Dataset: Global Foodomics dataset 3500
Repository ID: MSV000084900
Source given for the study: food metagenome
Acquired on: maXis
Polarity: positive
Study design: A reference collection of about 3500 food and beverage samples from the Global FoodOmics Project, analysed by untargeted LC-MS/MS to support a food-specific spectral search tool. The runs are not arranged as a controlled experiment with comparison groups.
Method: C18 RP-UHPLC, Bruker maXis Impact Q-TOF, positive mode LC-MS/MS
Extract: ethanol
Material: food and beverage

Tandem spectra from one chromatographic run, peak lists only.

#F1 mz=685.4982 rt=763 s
mass=617.509;height=100
mass=618.514;height=35
mass=619.517;height=6
mass=683.467;height=4

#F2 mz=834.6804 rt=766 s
mass=146.980;height=1
mass=184.073;height=2
mass=373.209;height=1
mass=649.514;height=1
mass=832.589;height=1
mass=832.665;height=9
mass=834.680;height=100

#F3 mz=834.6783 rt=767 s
mass=184.072;height=1
mass=832.569;height=1
mass=832.668;height=3
mass=834.681;height=100

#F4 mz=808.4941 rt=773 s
mass=120.966;height=11
mass=146.983;height=13
mass=164.009;height=19
mass=167.979;height=9
mass=184.074;height=51
mass=284.296;height=8
mass=487.219;height=7
mass=632.638;height=22
mass=633.645;height=8
mass=649.513;height=7
mass=650.643;height=11
mass=651.651;height=6
mass=671.499;height=37
mass=672.505;height=10
mass=769.478;height=21
mass=770.480;height=10
mass=806.653;height=7
mass=808.484;height=100

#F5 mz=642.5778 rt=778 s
mass=641.337;height=3
mass=642.580;height=100

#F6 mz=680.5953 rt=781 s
mass=680.462;height=1
mass=680.595;height=100

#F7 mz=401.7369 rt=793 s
mass=115.963;height=30
mass=116.972;height=12
mass=117.960;height=11
mass=133.973;height=19
mass=154.941;height=11
mass=163.016;height=12
mass=184.072;height=9
mass=228.940;height=7
mass=228.976;height=9
mass=321.211;height=11
mass=331.217;height=15
mass=331.954;height=7
mass=339.221;height=52
mass=340.225;height=12
mass=357.231;height=20
mass=367.195;height=100
mass=368.200;height=27
mass=385.204;height=11
